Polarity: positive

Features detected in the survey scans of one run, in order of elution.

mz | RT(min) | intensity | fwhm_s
166.106 | 10.58 | 1.1e4 | 6
229.139 | 10.58 | 1.0e4 | 2
149.930 | 10.58 | 9.3e3 | 2
123.963 | 10.58 | 6.3e3 | 2
254.138 | 10.58 | 5.9e3 | 2
326.875 | 10.58 | 5.5e3 | 3
441.296 | 10.58 | 3.6e3 | 2
62.930 | 10.58 | 3.3e3 | 2
316.929 | 10.58 | 3.1e3 | 2
175.097 | 10.58 | 2.6e3 | 8
217.104 | 10.59 | 1.2e4 | 4
236.070 | 10.59 | 1.1e4 | 4
713.444 | 10.59 | 9.9e3 | 2
148.086 | 10.59 | 8.9e3 | 3
218.148 | 10.59 | 6.3e3 | 3
189.112 | 10.59 | 6.0e3 | 4
204.122 | 10.59 | 4.4e3 | 3
177.113 | 10.59 | 4.0e3 | 7
191.128 | 10.59 | 4.0e3 | 2
447.905 | 10.59 | 3.7e3 | 2
190.107 | 10.59 | 3.0e3 | 10
605.442 | 10.59 | 2.8e3 | 3
561.414 | 10.59 | 2.6e3 | 2
176.117 | 10.59 | 2.4e3 | 16
620.436 | 10.59 | 8.5e3 | 3
213.111 | 10.59 | 3.7e3 | 2
90.976 | 10.59 | 2.4e3 | 3
721.474 | 10.60 | 1.4e4 | 2
858.588 | 10.60 | 1.3e4 | 2
820.613 | 10.60 | 1.2e4 | 2
709.583 | 10.60 | 9.3e3 | 2
309.090 | 10.60 | 8.5e3 | 2
828.554 | 10.60 | 8.4e3 | 2
291.888 | 10.60 | 8.0e3 | 2
861.619 | 10.60 | 5.8e3 | 1
859.612 | 10.60 | 4.3e3 | 2
385.901 | 10.60 | 1.4e4 | 1
845.539 | 10.60 | 1.4e4 | 1
817.578 | 10.60 | 1.0e4 | 2
722.511 | 10.60 | 8.7e3 | 2
807.080 | 10.60 | 8.1e3 | 1
784.868 | 10.60 | 7.8e3 | 2
868.539 | 10.60 | 7.6e3 | 2
218.908 | 10.60 | 7.3e3 | 2
781.061 | 10.60 | 5.5e3 | 1
776.550 | 10.61 | 1.5e4 | 2
339.219 | 10.61 | 1.4e4 | 2
364.261 | 10.61 | 1.4e4 | 2
361.273 | 10.61 | 1.3e4 | 2
777.551 | 10.61 | 1.3e4 | 2
377.739 | 10.61 | 1.2e4 | 2
736.586 | 10.61 | 1.2e4 | 2
417.786 | 10.61 | 1.2e4 | 2
336.219 | 10.61 | 1.1e4 | 2
426.794 | 10.61 | 1.1e4 | 2
461.801 | 10.61 | 1.1e4 | 1
786.070 | 10.61 | 1.0e4 | 1
490.812 | 10.61 | 1.0e4 | 2
346.260 | 10.61 | 9.3e3 | 2
763.049 | 10.61 | 9.1e3 | 2
594.485 | 10.61 | 8.5e3 | 1
784.062 | 10.61 | 8.4e3 | 1
410.761 | 10.61 | 8.1e3 | 2
216.950 | 10.61 | 7.6e3 | 2
382.751 | 10.61 | 7.3e3 | 3
464.348 | 10.61 | 6.8e3 | 2
362.759 | 10.61 | 6.8e3 | 2
369.744 | 10.61 | 6.7e3 | 2
456.759 | 10.61 | 6.4e3 | 2
199.951 | 10.61 | 6.2e3 | 2
747.483 | 10.61 | 5.9e3 | 2
520.342 | 10.61 | 5.6e3 | 2
437.781 | 10.61 | 5.2e3 | 2
611.538 | 10.61 | 5.0e3 | 2
450.299 | 10.61 | 4.7e3 | 2
484.282 | 10.61 | 3.4e3 | 2
793.076 | 10.61 | 1.5e4 | 2
380.265 | 10.61 | 1.4e4 | 2
717.519 | 10.61 | 1.4e4 | 2
242.913 | 10.61 | 1.3e4 | 4
143.980 | 10.61 | 1.3e4 | 2
689.560 | 10.61 | 1.2e4 | 2
370.749 | 10.61 | 1.1e4 | 1
383.789 | 10.61 | 1.1e4 | 2
476.310 | 10.61 | 9.2e3 | 3
605.549 | 10.61 | 9.1e3 | 3
331.843 | 10.61 | 9.0e3 | 11
730.581 | 10.61 | 8.9e3 | 2
625.517 | 10.61 | 8.1e3 | 3
256.938 | 10.61 | 8.0e3 | 2
422.227 | 10.61 | 7.5e3 | 2
820.483 | 10.61 | 7.4e3 | 1
408.772 | 10.61 | 7.4e3 | 3
360.845 | 10.61 | 7.1e3 | 3
532.376 | 10.61 | 6.4e3 | 2
583.510 | 10.61 | 6.2e3 | 2
476.748 | 10.61 | 6.2e3 | 2
450.731 | 10.61 | 5.1e3 | 2
360.220 | 10.61 | 4.9e3 | 2
486.742 | 10.61 | 4.6e3 | 2
462.822 | 10.61 | 3.2e3 | 3
408.263 | 10.62 | 1.5e4 | 2
577.519 | 10.62 | 1.5e4 | 4
335.168 | 10.62 | 1.4e4 | 2
421.226 | 10.62 | 1.2e4 | 2
420.762 | 10.62 | 1.0e4 | 3
299.887 | 10.62 | 9.0e3 | 2
142.984 | 10.62 | 8.8e3 | 2
471.723 | 10.62 | 7.7e3 | 3
370.246 | 10.62 | 7.3e3 | 3
481.232 | 10.62 | 6.2e3 | 3
485.740 | 10.62 | 6.1e3 | 2
860.499 | 10.62 | 5.4e3 | 2
599.501 | 10.62 | 5.0e3 | 3
480.721 | 10.62 | 4.7e3 | 3
420.257 | 10.62 | 4.0e3 | 2
434.305 | 10.62 | 3.6e3 | 3
549.482 | 10.62 | 3.6e3 | 3
406.749 | 10.62 | 1.4e4 | 2
472.736 | 10.62 | 1.1e4 | 3
135.991 | 10.62 | 5.9e3 | 3
404.255 | 10.62 | 5.2e3 | 1
481.724 | 10.62 | 3.6e3 | 2
388.258 | 10.62 | 3.0e3 | 2
369.351 | 10.63 | 1.3e4 | 4
167.984 | 10.63 | 7.7e3 | 3
955.436 | 10.63 | 7.4e3 | 1
979.444 | 10.63 | 7.2e3 | 1
155.973 | 10.63 | 6.6e3 | 4
981.447 | 10.63 | 5.3e3 | 2
265.900 | 10.63 | 5.2e3 | 9
327.205 | 10.63 | 4.9e3 | 2
363.788 | 10.63 | 3.6e3 | 6
94.964 | 10.63 | 3.1e3 | 4
303.883 | 10.63 | 8.9e3 | 6
969.416 | 10.63 | 8.8e3 | 1
941.395 | 10.63 | 8.5e3 | 1
971.419 | 10.63 | 7.6e3 | 1
156.988 | 10.63 | 6.9e3 | 2
279.859 | 10.63 | 6.2e3 | 3
238.943 | 10.63 | 5.7e3 | 3
243.919 | 10.63 | 5.4e3 | 4
263.885 | 10.63 | 4.3e3 | 4
213.888 | 10.63 | 4.2e3 | 3
189.113 | 10.63 | 4.1e3 | 4
197.914 | 10.63 | 4.1e3 | 3
266.935 | 10.63 | 3.7e3 | 3
200.972 | 10.63 | 3.6e3 | 3
100.509 | 10.63 | 3.3e3 | 5
348.823 | 10.63 | 3.1e3 | 8
72.937 | 10.63 | 3.0e3 | 32
478.778 | 10.63 | 2.6e3 | 2
176.090 | 10.63 | 2.5e3 | 4
225.908 | 10.64 | 1.5e4 | 2
126.969 | 10.64 | 1.3e4 | 3
943.399 | 10.64 | 1.2e4 | 2
133.926 | 10.64 | 1.2e4 | 3
259.892 | 10.64 | 8.7e3 | 4
91.504 | 10.64 | 8.4e3 | 5
277.856 | 10.64 | 7.7e3 | 3
279.092 | 10.64 | 7.2e3 | 76
231.901 | 10.64 | 6.8e3 | 3
149.081 | 10.64 | 5.9e3 | 6
148.085 | 10.64 | 5.8e3 | 4
136.462 | 10.64 | 5.4e3 | 5
238.940 | 10.64 | 5.4e3 | 3
195.991 | 10.64 | 4.3e3 | 7
294.862 | 10.64 | 4.3e3 | 4
296.861 | 10.64 | 3.7e3 | 3
201.975 | 10.64 | 3.5e3 | 3
284.920 | 10.64 | 3.2e3 | 3
252.971 | 10.64 | 3.0e3 | 5
295.866 | 10.64 | 2.8e3 | 2
202.892 | 10.64 | 2.5e3 | 3
184.002 | 10.64 | 1.2e4 | 11
278.891 | 10.64 | 1.0e4 | 6
125.082 | 10.64 | 1.0e4 | 7
165.112 | 10.64 | 8.0e3 | 5
163.097 | 10.64 | 7.8e3 | 6
127.965 | 10.64 | 6.9e3 | 2
108.961 | 10.64 | 5.6e3 | 5
245.914 | 10.64 | 4.0e3 | 7
199.976 | 10.64 | 3.8e3 | 1
69.994 | 10.64 | 2.9e3 | 2
250.893 | 10.64 | 2.7e3 | 8
225.911 | 10.65 | 1.5e4 | 3
98.511 | 10.65 | 1.1e4 | 14
99.512 | 10.65 | 7.5e3 | 5
186.955 | 10.65 | 7.0e3 | 7
117.958 | 10.65 | 4.2e3 | 6
305.903 | 10.65 | 3.0e3 | 12
127.456 | 10.65 | 2.8e3 | 5
293.854 | 10.65 | 2.8e3 | 2
145.933 | 10.65 | 2.6e3 | 8
276.895 | 10.66 | 1.5e4 | 28
68.993 | 10.66 | 1.2e4 | 6
156.984 | 10.66 | 6.4e3 | 5
273.948 | 10.66 | 6.0e3 | 1
231.904 | 10.66 | 6.0e3 | 6
149.955 | 10.66 | 6.1e3 | 7
90.007 | 10.66 | 4.4e3 | 4
88.508 | 10.66 | 2.4e3 | 7
61.007 | 10.67 | 7.5e3 | 8
184.985 | 10.67 | 4.5e3 | 4
262.915 | 10.67 | 3.8e3 | 3
227.942 | 10.67 | 2.9e3 | 5
477.772 | 10.67 | 2.6e3 | 6
118.064 | 10.67 | 1.2e4 | 11
154.003 | 10.67 | 4.0e3 | 15
114.072 | 10.68 | 8.4e3 | 5
392.815 | 10.68 | 1.2e4 | 8
211.954 | 10.68 | 3.0e3 | 15
176.971 | 10.69 | 1.4e4 | 15
115.978 | 10.69 | 9.2e3 | 14
244.946 | 10.69 | 5.3e3 | 10
288.920 | 10.69 | 1.1e4 | 8
156.040 | 10.69 | 5.1e3 | 2
372.868 | 10.70 | 4.7e3 | 11
73.531 | 10.70 | 3.5e3 | 9
325.870 | 10.70 | 3.4e3 | 12
254.948 | 10.70 | 3.1e3 | 8
388.840 | 10.70 | 2.8e3 | 11
298.878 | 10.70 | 2.7e3 | 14
241.995 | 10.70 | 2.7e3 | 7
349.853 | 10.70 | 2.6e3 | 8
256.948 | 10.71 | 4.6e3 | 6
241.999 | 10.71 | 2.7e3 | 3
297.875 | 10.71 | 7.2e3 | 12
82.013 | 10.71 | 5.0e3 | 10
243.922 | 10.71 | 3.4e3 | 13
315.876 | 10.71 | 2.9e3 | 5
272.933 | 10.72 | 8.1e3 | 10
237.907 | 10.72 | 6.4e3 | 9
56.965 | 10.72 | 3.5e3 | 13
461.800 | 10.72 | 2.5e3 | 9
236.939 | 10.72 | 7.3e3 | 54
167.548 | 10.72 | 3.3e3 | 14
385.898 | 10.72 | 2.4e3 | 10
226.955 | 10.73 | 4.1e3 | 8
165.047 | 10.73 | 3.1e3 | 2
199.986 | 10.73 | 2.8e3 | 4
360.849 | 10.73 | 2.8e3 | 15
148.976 | 10.74 | 6.4e3 | 16
168.023 | 10.74 | 2.6e3 | 12
215.924 | 10.74 | 3.7e3 | 6
241.881 | 10.74 | 3.5e3 | 2
279.910 | 10.77 | 3.0e3 | 3
194.153 | 10.78 | 6.3e3 | 52
231.904 | 10.79 | 3.2e3 | 3
177.950 | 10.79 | 6.0e3 | 6
90.007 | 10.79 | 2.7e3 | 9
302.925 | 10.80 | 5.8e3 | 21
318.896 | 10.81 | 5.0e3 | 5
218.974 | 10.82 | 7.4e3 | 23
218.148 | 10.82 | 4.7e3 | 4
177.947 | 10.83 | 6.2e3 | 9
261.895 | 10.84 | 4.3e3 | 28
226.955 | 10.84 | 2.9e3 | 2
175.535 | 10.84 | 2.9e3 | 18
252.971 | 10.84 | 2.4e3 | 3
272.926 | 10.85 | 3.7e3 | 10
407.831 | 10.85 | 2.7e3 | 26
318.899 | 10.86 | 6.3e3 | 23
320.828 | 10.86 | 2.5e3 | 32
258.883 | 10.88 | 9.2e3 | 8
231.901 | 10.89 | 3.4e3 | 15
112.977 | 10.89 | 7.5e3 | 5
246.864 | 10.89 | 3.7e3 | 3
321.896 | 10.89 | 2.6e3 | 21
259.892 | 10.90 | 1.0e4 | 14
295.884 | 10.90 | 2.5e3 | 8
199.974 | 10.90 | 3.6e3 | 7
202.012 | 10.91 | 3.7e3 | 15
166.469 | 10.91 | 2.6e3 | 27
334.870 | 10.91 | 5.1e3 | 21
234.946 | 10.91 | 4.6e3 | 19
152.993 | 10.92 | 4.8e3 | 30
273.948 | 10.93 | 1.5e4 | 3
145.955 | 10.94 | 2.9e3 | 24
254.993 | 10.94 | 2.7e3 | 2
288.920 | 10.95 | 2.7e3 | 14
252.958 | 10.96 | 3.0e3 | 6
352.880 | 10.96 | 2.8e3 | 21
239.962 | 10.96 | 2.7e3 | 3
305.898 | 10.96 | 5.7e3 | 9
217.994 | 10.97 | 3.1e3 | 3
254.997 | 10.97 | 3.2e3 | 6
295.879 | 10.98 | 3.0e3 | 11
336.909 | 10.99 | 5.8e3 | 32
278.935 | 10.99 | 3.5e3 | 10
177.950 | 11.00 | 5.8e3 | 9
247.891 | 11.00 | 3.6e3 | 7
498.807 | 11.00 | 9.8e3 | 2
350.835 | 11.00 | 8.1e3 | 1
100.113 | 11.00 | 7.4e3 | 2
77.038 | 11.00 | 6.0e3 | 1
280.094 | 11.00 | 4.1e3 | 2
560.780 | 11.00 | 2.6e3 | 2
217.997 | 11.01 | 3.5e3 | 2
190.965 | 11.01 | 2.9e3 | 30
274.958 | 11.01 | 2.8e3 | 5
258.887 | 11.01 | 5.8e3 | 11
307.904 | 11.01 | 4.0e3 | 33
323.878 | 11.01 | 3.2e3 | 35
142.081 | 11.01 | 2.8e3 | 19
259.892 | 11.04 | 8.1e3 | 2
295.879 | 11.04 | 2.9e3 | 14
272.929 | 11.04 | 3.1e3 | 2
298.040 | 11.05 | 3.2e3 | 26
259.895 | 11.06 | 7.4e3 | 4
425.842 | 11.07 | 2.7e3 | 35
305.900 | 11.07 | 7.4e3 | 24
272.926 | 11.10 | 2.8e3 | 5
260.925 | 11.11 | 4.7e3 | 5
274.958 | 11.11 | 3.0e3 | 4
254.993 | 11.12 | 4.1e3 | 6
177.947 | 11.14 | 5.5e3 | 2
247.891 | 11.14 | 2.8e3 | 3
231.901 | 11.14 | 2.5e3 | 5
290.945 | 11.16 | 4.6e3 | 4
156.989 | 11.16 | 2.5e3 | 29
254.997 | 11.17 | 4.6e3 | 4
177.951 | 11.18 | 5.7e3 | 16
155.976 | 11.18 | 4.5e3 | 7
247.888 | 11.19 | 3.0e3 | 2
272.933 | 11.19 | 2.8e3 | 3
260.922 | 11.19 | 4.6e3 | 6
220.166 | 11.20 | 2.8e3 | 4
220.169 | 11.20 | 2.5e3 | 3
274.958 | 11.21 | 2.9e3 | 2
247.891 | 11.22 | 2.9e3 | 6
195.957 | 11.24 | 5.6e3 | 38
112.955 | 11.25 | 3.5e3 | 7
216.086 | 11.25 | 2.7e3 | 6
278.935 | 11.26 | 3.7e3 | 17
254.993 | 11.26 | 4.8e3 | 4
217.994 | 11.26 | 3.2e3 | 4
220.163 | 11.26 | 2.5e3 | 2
347.813 | 11.27 | 3.1e3 | 4
231.904 | 11.27 | 2.8e3 | 6
259.892 | 11.27 | 3.6e3 | 1
142.976 | 11.28 | 6.0e3 | 6
279.907 | 11.29 | 4.5e3 | 28
261.895 | 11.29 | 2.9e3 | 15
290.944 | 11.30 | 5.9e3 | 8
274.958 | 11.30 | 3.6e3 | 4
254.997 | 11.30 | 5.0e3 | 5
220.166 | 11.30 | 3.2e3 | 2
307.904 | 11.30 | 3.1e3 | 12
195.962 | 11.31 | 5.1e3 | 2
260.922 | 11.33 | 4.1e3 | 4
217.997 | 11.34 | 3.1e3 | 3
260.925 | 11.35 | 4.0e3 | 3
220.169 | 11.35 | 3.2e3 | 4
112.958 | 11.35 | 3.0e3 | 4
217.994 | 11.36 | 3.0e3 | 9
274.958 | 11.38 | 3.8e3 | 8
247.891 | 11.38 | 2.6e3 | 2
155.975 | 11.38 | 4.5e3 | 9
259.892 | 11.38 | 2.4e3 | 4
177.950 | 11.44 | 4.7e3 | 17
112.955 | 11.44 | 2.9e3 | 8
204.041 | 11.44 | 2.6e3 | 3
195.961 | 11.44 | 5.5e3 | 2
155.980 | 11.44 | 3.4e3 | 1
254.997 | 11.45 | 5.3e3 | 10
278.935 | 11.49 | 3.4e3 | 7
198.941 | 11.50 | 1.4e4 | 1
77.038 | 11.50 | 1.3e4 | 1
299.049 | 11.50 | 1.2e4 | 2
188.919 | 11.50 | 9.9e3 | 1
280.099 | 11.50 | 8.7e3 | 2
100.111 | 11.50 | 7.3e3 | 2
368.846 | 11.50 | 6.4e3 | 1
297.924 | 11.50 | 6.3e3 | 1
491.829 | 11.50 | 6.2e3 | 2
187.930 | 11.50 | 5.2e3 | 2
135.118 | 11.50 | 3.1e3 | 1
256.950 | 11.50 | 2.7e3 | 6
250.943 | 11.50 | 2.7e3 | 4
461.810 | 11.50 | 2.6e3 | 2
298.042 | 11.51 | 5.0e3 | 32
261.895 | 11.52 | 2.5e3 | 3
216.083 | 11.55 | 2.6e3 | 3
155.976 | 11.56 | 3.4e3 | 5
111.983 | 11.57 | 2.7e3 | 1
194.156 | 11.58 | 4.3e3 | 3
278.932 | 11.59 | 2.7e3 | 3
111.968 | 11.60 | 2.9e3 | 3
114.963 | 11.61 | 2.5e3 | 4
257.975 | 11.62 | 9.3e3 | 30
254.997 | 11.62 | 4.4e3 | 7
278.935 | 11.62 | 3.2e3 | 8
202.012 | 11.63 | 3.4e3 | 42
236.939 | 11.64 | 3.8e3 | 6
255.000 | 11.66 | 4.6e3 | 5
185.559 | 11.66 | 3.4e3 | 40
231.907 | 11.66 | 3.3e3 | 10
155.976 | 11.67 | 3.0e3 | 14
274.961 | 11.68 | 3.9e3 | 2
